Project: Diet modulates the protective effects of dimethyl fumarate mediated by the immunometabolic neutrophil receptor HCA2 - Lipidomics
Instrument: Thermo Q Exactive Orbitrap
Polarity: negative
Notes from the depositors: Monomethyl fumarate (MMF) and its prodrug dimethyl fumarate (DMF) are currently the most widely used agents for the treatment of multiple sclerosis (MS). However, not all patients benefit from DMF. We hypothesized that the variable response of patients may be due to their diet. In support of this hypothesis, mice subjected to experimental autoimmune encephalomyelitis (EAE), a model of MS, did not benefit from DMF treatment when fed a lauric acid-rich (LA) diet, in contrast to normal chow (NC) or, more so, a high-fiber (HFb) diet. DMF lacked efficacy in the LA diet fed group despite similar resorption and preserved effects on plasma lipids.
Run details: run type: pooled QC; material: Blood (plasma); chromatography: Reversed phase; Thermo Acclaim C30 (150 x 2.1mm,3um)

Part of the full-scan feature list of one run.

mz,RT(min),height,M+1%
590.420,5.87,2.8e5,-
785.508,5.87,1.5e5,-
781.549,5.91,6.5e4,-
805.546,5.91,5.5e4,-
881.520,5.91,5.0e4,37
342.000,5.91,4.8e4,-
339.327,5.91,3.5e4,-
624.426,5.95,6.3e5,38
564.404,5.95,5.2e5,35
720.484,5.95,1.7e5,48
619.422,5.95,8.9e4,34
971.628,5.95,8.0e4,48
593.407,5.95,7.3e4,-
760.402,5.95,6.9e4,-
828.389,5.95,6.2e4,-
866.508,5.95,5.9e4,-
575.469,5.95,5.3e4,-
860.567,5.95,4.3e4,-
1032.351,5.95,3.9e4,-
692.414,5.98,9.5e4,38
660.463,5.98,5.5e4,-
770.500,6.02,1.2e5,48
1442.782,6.02,5.2e4,101
1259.713,6.02,4.3e4,77
1368.766,6.04,1.8e5,83
1436.755,6.04,5.2e4,64
642.497,6.04,4.8e4,45
688.503,6.04,4.5e4,-
602.447,6.07,4.1e5,36
536.389,6.07,2.6e5,33
490.358,6.07,1.0e5,28
806.563,6.07,6.6e4,-
594.394,6.07,4.7e4,39
867.559,6.07,3.6e4,-
676.457,6.07,3.6e4,-
568.363,6.07,3.6e4,-
740.352,6.07,3.5e4,-
655.423,6.10,1.7e5,41
573.455,6.10,6.6e4,-
604.377,6.10,6.4e4,41
714.845,6.10,4.3e4,-
1205.753,6.10,4.1e4,68
1253.776,6.10,3.9e4,96
560.436,6.13,7.7e5,35
590.447,6.13,3.5e5,40
572.436,6.13,7.2e4,-
640.369,6.13,5.1e4,43
1243.745,6.13,3.9e4,71
842.557,6.15,1.6e5,58
633.499,6.15,8.1e4,29
866.557,6.15,6.5e4,-
1472.813,6.15,5.4e4,66
792.861,6.15,4.9e4,-
691.458,6.15,4.3e4,42
746.500,6.18,5.9e5,40
780.547,6.18,4.4e5,52
693.520,6.18,1.1e5,44
841.504,6.18,9.1e4,42
848.535,6.18,8.4e4,45
814.487,6.18,7.5e4,40
882.475,6.18,5.1e4,48
950.463,6.18,4.6e4,61
1018.450,6.18,3.8e4,-
686.478,6.21,1.3e5,38
1550.845,6.21,6.1e4,67
1086.436,6.21,3.6e4,57
579.391,6.25,3.1e5,36
705.520,6.25,2.5e5,42
753.457,6.25,1.8e5,39
645.499,6.25,1.5e5,32
601.373,6.25,8.5e4,-
737.548,6.25,5.5e4,39
820.572,6.25,4.5e4,50
647.379,6.25,3.8e4,-
909.487,6.25,3.6e4,56
1497.890,6.25,3.4e4,-
1339.706,6.28,8.9e4,66
672.451,6.28,7.0e4,32
773.508,6.28,4.0e4,-
1243.718,6.28,3.6e4,74
1004.190,6.28,3.6e4,87
977.170,6.28,3.4e4,-
762.509,6.30,1.3e5,51
1135.708,6.30,8.8e4,94
818.558,6.30,7.8e4,34
1394.779,6.30,4.0e4,86
586.452,6.33,8.8e4,46
750.537,6.35,6.1e5,50
779.473,6.35,1.7e5,44
919.461,6.35,5.9e4,90
597.394,6.35,5.6e4,37
767.528,6.35,4.8e4,51
886.511,6.35,3.8e4,-
896.547,6.35,3.6e4,55
704.533,6.39,6.3e5,37
1534.849,6.39,2.8e5,88
607.423,6.39,2.1e5,36
740.510,6.39,1.6e5,42
1602.838,6.39,6.9e4,83
769.552,6.39,4.2e4,52
1671.828,6.39,3.4e4,-
1119.716,6.41,3.2e5,77
817.504,6.41,1.6e5,57
619.422,6.41,1.1e5,40
911.462,6.41,9.2e4,95
1234.743,6.41,8.3e4,82
637.434,6.41,6.0e4,-
479.411,6.41,3.7e4,-
662.465,6.41,3.5e4,-
1356.765,6.43,4.1e5,70
1133.695,6.43,1.4e5,82
675.509,6.43,1.1e5,42
1424.752,6.43,8.5e4,82
1492.737,6.43,4.5e4,-
738.890,6.43,4.1e4,-
616.462,6.46,3.8e5,35
555.463,6.46,2.6e5,37
735.531,6.46,2.4e5,36
782.499,6.46,8.8e4,44
903.465,6.46,8.4e4,111
623.451,6.46,5.1e4,49
829.489,6.48,3.6e5,40
656.886,6.48,9.7e4,-
1323.710,6.48,8.2e4,76
897.476,6.48,5.9e4,36
965.464,6.48,3.9e4,85
873.514,6.48,3.6e4,-
871.506,6.48,3.4e4,-
854.499,6.51,3.1e5,-
642.440,6.51,2.6e5,34
1388.791,6.51,1.7e5,95
925.523,6.51,1.3e5,75
778.415,6.51,1.2e5,42
738.509,6.51,1.1e5,52
710.427,6.51,1.1e5,46
846.403,6.51,1.0e5,46
914.391,6.51,9.2e4,46
659.430,6.51,9.0e4,37
577.450,6.51,7.8e4,-
982.378,6.51,7.2e4,45
796.515,6.51,7.2e4,44
670.902,6.51,6.0e4,-
877.484,6.51,5.7e4,-
876.481,6.51,5.7e4,-
632.410,6.51,5.2e4,-
803.518,6.51,4.9e4,59
1337.720,6.51,4.5e4,-
646.858,6.51,4.5e4,-
891.683,6.51,4.2e4,-
1015.493,6.51,3.8e4,-
944.470,6.51,3.8e4,83
1012.457,6.51,3.5e4,-
766.526,6.54,5.3e4,-
749.546,6.54,4.9e4,-
1050.365,6.54,4.7e4,-
1269.734,6.54,4.5e4,81
947.505,6.54,4.0e4,-
857.519,6.56,1.4e5,51
724.874,6.56,7.2e4,-
731.536,6.56,4.2e4,50
1118.352,6.56,3.4e4,-
636.462,6.59,5.6e4,-
665.441,6.59,3.7e4,-
688.538,6.62,2.0e5,43
805.489,6.62,1.9e5,48
793.504,6.62,1.8e5,47
872.547,6.62,1.6e5,57
734.544,6.62,1.2e5,34
724.515,6.62,6.7e4,-
778.533,6.62,3.8e4,-
761.546,6.65,3.8e5,42
638.442,6.65,1.4e5,36
701.525,6.65,1.3e5,40
578.420,6.65,1.2e5,22
829.535,6.65,8.6e4,48
474.363,6.65,8.5e4,33
905.521,6.65,8.5e4,72
965.511,6.65,4.2e4,62
1470.812,6.68,1.2e5,85
1533.836,6.68,7.0e4,-
897.522,6.68,6.7e4,52
846.530,6.68,6.0e4,44
520.378,6.68,6.0e4,44
867.520,6.68,5.7e4,-
822.441,6.68,4.5e4,-
890.428,6.68,4.0e4,42
600.468,6.71,8.6e4,-
686.466,6.71,7.7e4,-
550.425,6.71,6.2e4,-
764.552,6.71,5.8e4,-
1305.754,6.74,2.9e5,73
1259.748,6.74,1.0e5,74
1373.741,6.74,8.0e4,77
1444.798,6.74,7.2e4,95
610.446,6.74,6.0e4,-
1441.731,6.74,5.7e4,104
1509.716,6.74,3.8e4,69
922.562,6.77,2.1e5,60
901.547,6.77,1.0e5,46
529.427,6.77,9.4e4,45
